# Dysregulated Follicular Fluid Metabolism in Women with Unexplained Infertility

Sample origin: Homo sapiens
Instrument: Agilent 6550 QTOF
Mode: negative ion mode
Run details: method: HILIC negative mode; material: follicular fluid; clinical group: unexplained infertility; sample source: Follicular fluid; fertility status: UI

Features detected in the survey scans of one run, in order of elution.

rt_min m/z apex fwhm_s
7.91 503.0764 6.4e2 23
7.91 572.0646 6.1e2 114
7.91 309.0426 6.1e2 19
7.95 193.0485 1.2e3 412
7.95 187.0682 7.5e2 307
7.95 305.0310 6.7e2 19
7.95 664.0876 6.0e2 32
7.95 943.0241 5.4e2 30
7.95 877.0260 4.9e2 29
8.00 215.0262 1.2e3 100
8.00 497.2443 1.2e3 137
8.00 572.4919 1.0e3 167
8.00 539.1326 1.0e3 20
8.00 481.0557 6.5e2 62
8.00 431.1078 6.3e2 18
8.00 637.0591 6.2e2 63
8.00 727.0922 5.9e2 59
8.00 196.8068 4.9e2 28
8.00 211.0213 4.9e2 15
8.00 847.0271 4.8e2 36
8.00 961.0212 4.8e2 37
8.00 967.0348 4.7e2 15
8.00 608.0296 4.6e2 25
8.00 747.0175 4.5e2 19
8.00 787.0238 4.1e2 27
8.05 395.2685 1.4e3 203
8.05 245.0918 8.3e2 208
8.05 312.9025 7.2e2 211
8.05 258.8148 6.9e2 98
8.05 400.0004 6.0e2 58
8.09 158.9752 7.3e2 204
8.09 194.9015 7.3e2 267
8.09 130.0477 7.0e2 51
8.09 283.0386 6.1e2 19
8.09 150.8859 5.3e2 30
8.09 432.1291 5.2e2 86
8.09 785.0209 5.1e2 32
8.09 461.1521 4.8e2 22
8.13 270.0356 1.1e3 159
8.13 344.0341 6.4e2 52
8.13 407.0790 5.8e2 25
8.13 733.0182 5.7e2 53
8.13 422.0900 5.5e2 20
8.13 931.0236 4.4e2 30
8.18 402.1362 9.5e2 20
8.18 198.9501 7.9e2 126
8.18 367.2374 6.3e2 149
8.18 843.0236 6.1e2 55
8.18 458.0640 5.3e2 36
8.18 321.2036 5.0e2 45
8.18 666.0420 4.6e2 24
8.18 334.1394 4.5e2 46
8.25 359.0613 1.1e3 62
8.25 400.9917 9.5e2 22
8.25 326.1818 8.4e2 167
8.25 335.1215 7.0e2 84
8.25 221.8976 6.5e2 26
8.25 488.1589 5.7e2 73
8.31 414.1057 1.0e3 483
8.31 481.0573 7.3e2 166
8.31 340.1969 6.7e2 124
8.31 443.1953 4.7e2 68
8.31 347.1289 4.6e2 14
8.31 187.0192 4.5e2 36
8.31 997.0416 4.0e2 20
8.36 165.0168 8.9e2 124
8.36 333.0980 7.0e2 55
8.36 801.0256 5.3e2 57
8.36 471.2154 4.5e2 27
8.42 573.2652 8.2e2 74
8.42 471.1608 6.9e2 337
8.42 480.0618 6.5e2 52
8.42 809.0285 4.3e2 31
8.47 412.1079 9.2e2 228
8.47 356.9892 9.0e2 315
8.47 401.0719 8.3e2 260
8.47 321.0666 7.7e2 110
8.47 433.0593 7.4e2 200
8.47 461.1565 5.8e2 60
8.47 283.0349 5.7e2 63
8.47 113.0112 4.8e2 48
8.47 314.1408 4.6e2 20
8.47 921.0255 3.8e2 20
8.53 251.0297 1.4e3 20
8.53 217.0299 9.4e2 83
8.53 443.0865 7.9e2 21
8.53 260.9140 6.7e2 154
8.53 442.0943 6.7e2 35
8.53 177.9063 6.6e2 95
8.53 433.1667 6.3e2 194
8.53 415.1040 5.3e2 47
8.59 135.0242 7.8e2 46
8.59 154.0577 6.5e2 56
8.59 337.9207 6.4e2 83
8.59 479.0581 5.7e2 96
8.59 110.0226 5.7e2 27
8.59 499.1239 5.3e2 41
8.64 827.1134 1.6e3 284
8.64 635.0482 1.5e3 250
8.64 289.0612 6.7e2 47
8.64 831.0238 4.3e2 21
8.70 232.0613 1.1e3 67
8.70 215.0226 9.2e2 34
8.70 375.0912 7.6e2 85
8.70 187.0941 7.4e2 113
8.70 295.0258 6.5e2 87
8.70 431.0802 6.0e2 27
8.76 329.0858 1.4e3 317
8.76 518.0567 1.3e3 204
8.76 401.1234 6.5e2 66
8.82 317.0203 1.1e3 266
8.82 236.0994 6.5e2 67
8.82 268.0800 6.4e2 47
8.82 180.0270 5.1e2 34
8.88 310.0859 6.3e2 38
8.88 188.0496 6.2e2 41
8.88 314.0253 6.1e2 142
8.88 237.0549 6.0e2 41
8.88 276.9757 5.2e2 34
8.94 419.1171 6.6e2 56
8.94 469.2134 6.5e2 92
8.94 386.0678 6.1e2 46
8.94 378.0824 5.3e2 70
8.94 341.0366 5.0e2 37
8.94 725.0779 4.9e2 150
8.94 369.0939 4.3e2 30
8.99 371.1013 8.0e2 125
8.99 221.0081 7.4e2 30
8.99 226.9635 7.2e2 46
8.99 526.0599 7.0e2 174
8.99 370.1108 6.6e2 190
8.99 487.5595 6.5e2 190
8.99 221.0616 6.2e2 52
8.99 364.0724 4.9e2 32
8.99 507.5566 4.5e2 33
8.99 138.8567 4.3e2 60
8.99 947.0396 4.1e2 34
8.99 399.9980 4.0e2 26
8.99 815.0250 3.8e2 40
9.05 242.1706 7.1e2 75
9.05 501.1710 5.8e2 126
9.05 220.1425 5.0e2 17
9.05 124.0131 4.6e2 27
9.05 314.1393 4.4e2 39
9.05 733.0104 4.2e2 30
9.10 474.1629 6.2e2 51
9.10 286.9290 5.6e2 16
9.10 121.0260 5.6e2 73
9.10 817.0377 4.3e2 16
9.15 319.0853 1.0e3 244
9.15 361.0921 8.6e2 96
9.15 157.8588 5.9e2 269
9.15 405.1036 4.2e2 23
9.21 842.1271 1.2e3 285
9.21 350.1159 8.0e2 100
9.21 408.0623 7.0e2 139
9.21 144.8663 6.7e2 13
9.21 442.0965 6.0e2 42
9.21 587.2973 4.8e2 29
9.26 817.1303 1.0e3 279
9.26 232.9202 7.2e2 127
9.26 309.0446 7.2e2 69
9.26 485.1728 6.1e2 29
9.26 459.0758 5.4e2 29
9.26 334.1394 5.1e2 56
9.26 502.2010 4.9e2 115
9.26 432.1220 4.9e2 39
9.26 591.0591 4.5e2 63
9.31 273.0312 1.4e3 162
9.31 445.0611 1.1e3 356
9.31 516.0493 8.7e2 139
9.31 255.0126 8.7e2 149
9.31 402.1290 8.3e2 119
9.31 296.0258 7.0e2 65
9.31 480.0587 5.1e2 26
9.36 391.0906 1.3e3 273
9.36 257.9198 1.2e3 280
9.36 841.1310 9.7e2 277
9.36 215.0271 9.5e2 52
9.36 420.0950 5.7e2 19
9.36 603.3095 4.5e2 26
9.42 429.0715 8.4e2 200
9.42 383.1731 5.4e2 45
9.42 450.5640 5.3e2 52
9.42 367.0590 4.8e2 59
9.42 518.5573 4.7e2 42
9.47 251.0323 1.3e3 209
9.47 173.0418 1.0e3 142
9.47 400.9941 7.8e2 141
9.47 186.0730 5.6e2 45
9.47 381.2247 5.6e2 49
9.47 187.0639 5.5e2 39
9.47 360.1002 5.2e2 62
9.47 323.0244 4.4e2 49
9.47 841.0214 4.1e2 30
9.47 526.5597 3.8e2 27
9.52 191.0143 7.1e2 42
9.52 493.0592 6.7e2 38
9.52 190.9947 6.5e2 65
9.52 411.0664 6.3e2 52
9.52 397.1655 6.1e2 90
9.52 461.1582 5.5e2 274
9.52 283.2584 4.5e2 39
9.52 472.1567 3.7e2 29
9.52 124.0125 3.6e2 20
9.52 317.5220 3.6e2 26
9.58 828.1167 8.2e2 278
9.58 731.0177 8.0e2 118
9.58 343.1035 4.5e2 30
9.58 344.0330 4.4e2 33
9.58 733.0194 4.4e2 36
9.63 395.0930 1.1e3 289
9.63 289.0639 8.8e2 108
9.63 276.9262 8.3e2 264
9.63 450.0623 7.7e2 108
9.63 126.9015 7.1e2 230
9.63 218.0613 6.5e2 184
9.63 294.1759 5.8e2 69
9.69 193.0290 8.5e2 26
9.69 525.0560 8.0e2 195
9.69 503.0730 6.6e2 83
9.69 452.0732 5.1e2 127
9.75 379.0772 1.0e3 350
9.75 430.1319 1.0e3 242
9.75 277.0474 7.7e2 211
9.75 407.0829 7.1e2 52
9.75 283.0380 7.0e2 27
9.75 755.1294 6.1e2 219
9.75 428.0678 5.9e2 43
9.75 802.1308 4.9e2 27
9.75 137.8879 4.6e2 39
9.75 821.0163 3.8e2 23
9.80 189.0199 1.3e3 126
9.80 417.1199 1.2e3 517
9.80 445.0636 8.9e2 68
9.80 250.0700 7.6e2 154
9.80 220.0598 7.3e2 353
9.80 473.1711 7.2e2 182
9.80 335.1229 7.0e2 66
9.80 260.9125 6.8e2 91
9.80 369.0933 5.8e2 37
9.80 396.0921 4.5e2 39
9.80 261.8889 4.1e2 42
9.86 291.0263 7.7e2 69
9.86 419.1205 6.0e2 27
9.86 457.1804 5.5e2 156
9.86 572.0646 4.8e2 107
9.86 494.0575 4.6e2 23
9.92 316.0552 8.8e2 259
9.92 310.0883 4.9e2 65
9.92 717.0845 4.9e2 72
9.92 402.9915 4.4e2 37
9.92 460.1609 4.4e2 29
9.92 146.0414 4.1e2 33
9.97 573.2629 8.5e2 95
9.97 321.0683 7.3e2 93
9.97 305.0232 6.3e2 70
9.97 480.0639 6.3e2 96
9.97 198.9500 6.3e2 152
9.97 295.0309 6.2e2 23
9.97 236.1007 5.6e2 84
9.97 420.0906 5.3e2 36
9.97 306.0538 5.3e2 75
9.97 268.0803 5.2e2 30
10.02 275.0483 1.1e3 33
10.02 773.1405 8.8e2 285
10.02 118.8965 7.7e2 109
10.02 219.0453 6.2e2 43
10.02 664.0883 5.4e2 101
10.02 121.0261 5.2e2 48
10.02 525.5637 4.6e2 75
10.02 421.1477 4.5e2 40
10.08 261.0512 1.1e3 139
10.08 510.0571 8.8e2 206
10.08 349.0780 6.6e2 46
10.13 443.0841 1.1e3 66
10.13 371.0984 9.4e2 307
10.13 547.0690 9.4e2 274
10.13 165.0354 8.5e2 126
10.13 256.0550 7.7e2 56
10.13 386.0674 5.3e2 53
10.13 443.1961 4.2e2 27
10.13 392.0913 4.1e2 39
10.13 446.0626 4.0e2 48
10.13 375.1572 3.6e2 26
10.19 258.8144 1.1e3 69
10.19 494.0515 7.4e2 45
10.19 365.0428 6.0e2 114
10.19 263.0521 4.3e2 26
10.19 727.0899 3.8e2 33
10.24 156.9393 1.4e3 233
10.24 225.0391 1.1e3 46
10.24 617.0548 9.6e2 103
10.24 273.0336 7.5e2 59
10.24 310.0899 7.4e2 171
10.24 333.0977 6.5e2 26
10.24 237.0551 6.3e2 49
10.24 503.0649 5.9e2 75
10.24 530.1988 5.8e2 329
10.24 422.0665 5.5e2 62
10.24 488.1598 4.9e2 42
10.24 459.0708 4.8e2 79
10.24 318.0886 4.7e2 46
10.30 290.0592 1.3e3 180
10.30 390.1187 9.7e2 276
10.30 297.0771 7.9e2 91
10.30 437.0708 7.5e2 136
10.30 387.0927 6.9e2 201
10.30 618.2966 4.6e2 23
10.30 474.1654 4.5e2 107
10.30 485.1769 4.1e2 35
10.30 227.0977 3.9e2 20
10.35 414.1390 8.7e2 216
10.35 494.5637 7.3e2 176
10.35 299.9469 6.4e2 222
10.35 187.0640 6.2e2 36
10.35 199.0678 5.4e2 56
10.35 314.1341 5.0e2 36
10.35 537.0229 4.9e2 26
10.35 461.1544 4.4e2 23
10.41 436.0667 1.5e3 216
10.41 189.0188 1.3e3 217
10.41 375.0958 8.7e2 56
10.41 471.0679 6.7e2 124
10.41 279.0675 5.8e2 96
10.41 296.0246 5.5e2 26
10.41 335.1166 5.4e2 22
10.41 449.0907 5.0e2 35
10.41 330.0838 5.0e2 20
10.41 504.2039 4.5e2 36
10.41 450.5602 4.5e2 26
10.41 475.1672 4.1e2 23
10.46 524.0597 1.4e3 243
10.46 495.5602 1.3e3 171
10.46 419.0714 8.3e2 231
10.46 472.0566 7.8e2 71
10.46 337.1974 5.1e2 25
10.46 591.0626 4.4e2 46
10.46 344.0352 4.2e2 16
10.46 140.0312 3.3e2 44
10.52 119.0142 1.5e3 163
10.52 275.0463 1.4e3 225
10.52 234.9149 1.1e3 207
10.52 291.0298 8.7e2 66
10.52 502.0641 8.2e2 159
10.52 708.5808 8.0e2 153
10.52 501.0616 7.5e2 58
10.52 444.0759 5.2e2 69
10.52 397.1643 4.4e2 79
10.52 243.0509 4.4e2 20
10.52 222.9869 3.6e2 34
10.52 973.1107 3.3e2 23
10.57 402.1307 8.6e2 166
10.57 146.8630 8.0e2 199
10.57 196.8724 7.8e2 110
10.57 465.5653 7.0e2 157
10.57 404.1371 5.6e2 22
10.57 450.5674 5.4e2 29
10.57 203.8279 4.7e2 23
10.57 405.0984 4.6e2 30
10.57 488.0687 4.2e2 31
10.57 577.3472 3.7e2 37
10.57 303.1044 3.4e2 23
10.63 134.9725 1.5e3 260
10.63 130.9623 7.7e2 199
10.63 419.1170 6.5e2 73
10.63 389.0711 6.5e2 29
10.63 299.0226 4.3e2 30
10.63 245.0340 4.2e2 47
10.63 494.0574 4.2e2 80
10.63 180.0268 4.0e2 58
10.63 307.0331 3.6e2 23
10.67 361.0957 9.2e2 86
10.67 232.9203 8.2e2 147
10.67 333.1018 6.9e2 58
10.67 840.1371 4.8e2 79
10.67 537.0290 4.4e2 33
10.67 399.1041 3.8e2 27
10.67 276.9755 3.5e2 37
10.73 208.9295 1.3e3 221
10.73 450.0631 1.2e3 87
10.73 524.5615 9.4e2 245
10.73 255.0100 5.8e2 30
10.73 295.0227 5.6e2 44
10.73 488.1556 5.4e2 70
10.73 138.8566 4.8e2 33
10.73 554.0749 4.5e2 27
10.73 268.0787 4.3e2 48
10.73 371.0244 4.3e2 22
10.73 481.2217 4.0e2 35
10.73 249.9702 3.2e2 27
10.77 210.9267 1.3e3 317
10.77 212.9237 7.5e2 109
10.77 425.0822 6.9e2 115
10.77 237.0571 5.8e2 27
10.77 329.0061 4.4e2 24
10.77 463.0730 4.3e2 27
10.77 554.1157 4.1e2 14
10.83 458.0733 6.8e2 18
10.83 529.2384 5.3e2 115
